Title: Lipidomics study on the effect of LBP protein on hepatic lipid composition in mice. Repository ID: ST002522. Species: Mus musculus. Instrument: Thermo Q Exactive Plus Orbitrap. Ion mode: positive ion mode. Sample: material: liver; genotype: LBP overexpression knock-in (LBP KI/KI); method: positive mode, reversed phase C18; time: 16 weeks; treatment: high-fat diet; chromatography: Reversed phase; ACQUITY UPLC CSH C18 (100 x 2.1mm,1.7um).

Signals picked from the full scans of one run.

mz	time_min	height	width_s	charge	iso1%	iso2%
821.5319	9.00	1.3e6	13	-	-	-
858.6017	9.00	1.2e6	7	-	-	-
1515.1221	9.02	2.1e6	4	-	-	-
826.6101	9.02	1.8e6	9	-	-	-
729.5922	9.02	9.0e5	8	-	-	-
355.2854	9.02	7.2e5	45	-	-	-
932.6248	9.04	2.5e6	9	1	88	-
341.3060	9.04	1.8e6	8	-	-	-
1692.1155	9.04	9.0e5	6	-	-	-
988.6892	9.04	8.1e5	8	-	-	-
783.7089	9.06	1.2e6	8	-	-	-
226.1452	9.06	1.1e6	6	-	-	-
925.5165	9.06	9.8e5	9	-	-	-
793.5576	9.08	1.5e6	11	2	110	-
1572.1055	9.10	1.0e6	5	-	-	-
817.5619	9.12	1.5e6	5	-	-	-
872.5407	9.12	1.2e6	10	-	-	-
924.2739	9.12	1.2e6	5	-	-	-
1616.1704	9.12	1.2e6	5	1	55	-
926.2722	9.12	8.7e5	5	-	-	-
1594.0898	9.12	7.0e5	9	-	-	-
1613.1375	9.12	5.5e5	5	-	-	-
202.1436	9.14	2.3e6	8	-	-	-
898.5577	9.14	1.9e6	7	-	-	-
202.1495	9.14	1.4e6	8	-	-	-
831.0719	9.14	1.3e6	5	-	-	-
202.3945	9.14	1.1e6	6	-	-	-
202.4002	9.14	7.0e5	9	-	-	-
300.1456	9.14	3.2e5	5	-	-	-
281.2482	9.17	2.5e5	5	-	-	-
577.5214	9.19	2.2e6	8	1	41	-
806.0643	9.19	7.6e5	4	-	-	-
314.2697	9.19	3.4e5	5	-	-	-
603.5369	9.21	1.8e6	6	-	-	-
766.5632	9.21	1.7e6	8	1	46	-
1567.1561	9.21	1.6e6	6	1	54	-
863.5678	9.21	7.3e5	5	-	-	-
856.5095	9.21	6.9e5	12	-	-	-
790.5784	9.21	6.7e5	9	-	-	-
880.5946	9.23	2.0e6	8	1	51	-
1570.1065	9.23	1.4e6	7	1	81	-
301.5403	9.23	1.2e6	10	-	-	-
817.6228	9.23	8.5e5	9	-	-	-
1592.0847	9.23	7.1e5	5	1	152	-
1562.1124	9.23	6.3e5	9	1	98	-
838.5593	9.23	6.3e5	9	-	-	-
229.1444	9.23	6.2e5	14	-	-	-
227.1286	9.23	3.3e5	28	-	-	-
284.2956	9.23	2.9e5	9	-	-	-
769.5644	9.25	1.8e6	6	2	139	-
1527.6224	9.25	1.5e6	5	1	117	-
1198.3130	9.25	1.3e6	5	-	-	-
1538.6177	9.25	1.2e6	5	-	-	-
842.5251	9.25	1.1e6	8	1	54	-
777.5462	9.25	9.6e5	7	-	-	-
802.6088	9.25	8.6e5	9	1	66	-
1540.6269	9.25	7.8e5	7	-	-	-
781.5138	9.25	5.5e5	7	-	-	-
811.5406	9.25	5.3e5	5	-	-	-
917.5421	9.25	4.6e5	7	-	-	-
235.2065	9.25	3.6e5	13	-	-	-
686.2044	9.25	3.2e5	25	-	-	-
836.6059	9.27	1.0e6	6	-	-	-
301.5476	9.27	1.0e6	23	-	-	-
398.7630	9.27	9.6e5	8	-	-	-
1172.8461	9.27	6.4e5	6	-	-	-
815.0527	9.27	5.2e5	9	-	-	-
916.5292	9.27	4.8e5	9	-	-	-
271.2277	9.27	4.5e5	35	-	-	-
353.2698	9.27	3.3e5	60	-	-	-
1564.1306	9.30	1.1e6	8	-	-	-
328.3220	9.30	4.4e5	62	-	-	-
838.5147	9.30	3.8e5	9	-	-	-
705.5935	9.32	2.5e6	7	1	51	-
793.5605	9.32	1.3e6	6	2	73	-
842.5702	9.32	7.8e5	4	-	-	-
700.5752	9.32	4.5e5	5	-	-	-
822.5439	9.34	2.5e6	7	1	51	25
874.5574	9.34	1.8e6	7	1	46	-
727.5752	9.34	9.0e5	5	-	-	-
722.5578	9.34	8.8e5	7	1	53	-
807.0707	9.34	7.3e5	4	-	-	-
864.5283	9.34	4.2e5	4	1	77	-
690.5087	9.34	2.7e5	5	-	-	-
868.5392	9.34	2.1e5	5	-	-	-
1542.0492	9.34	1.9e5	5	-	-	-
846.6050	9.34	1.9e5	5	-	-	-
237.1858	9.34	1.4e5	48	-	-	-
1546.0834	9.36	5.9e5	4	1	91	47
1524.1048	9.36	5.7e5	7	1	102	47
1568.0672	9.36	4.3e5	5	1	129	-
1498.0886	9.36	3.7e5	5	-	-	-
828.6273	9.36	3.1e5	7	-	-	-
891.5466	9.36	2.9e5	7	-	-	-
730.5436	9.36	2.5e5	5	-	-	-
249.1859	9.36	2.4e5	49	-	-	-
201.6396	9.36	2.0e5	5	-	-	-
794.4440	9.36	1.5e5	5	-	-	-
526.4338	9.36	1.3e5	8	-	-	-
784.4929	9.38	2.2e6	8	1	43	15
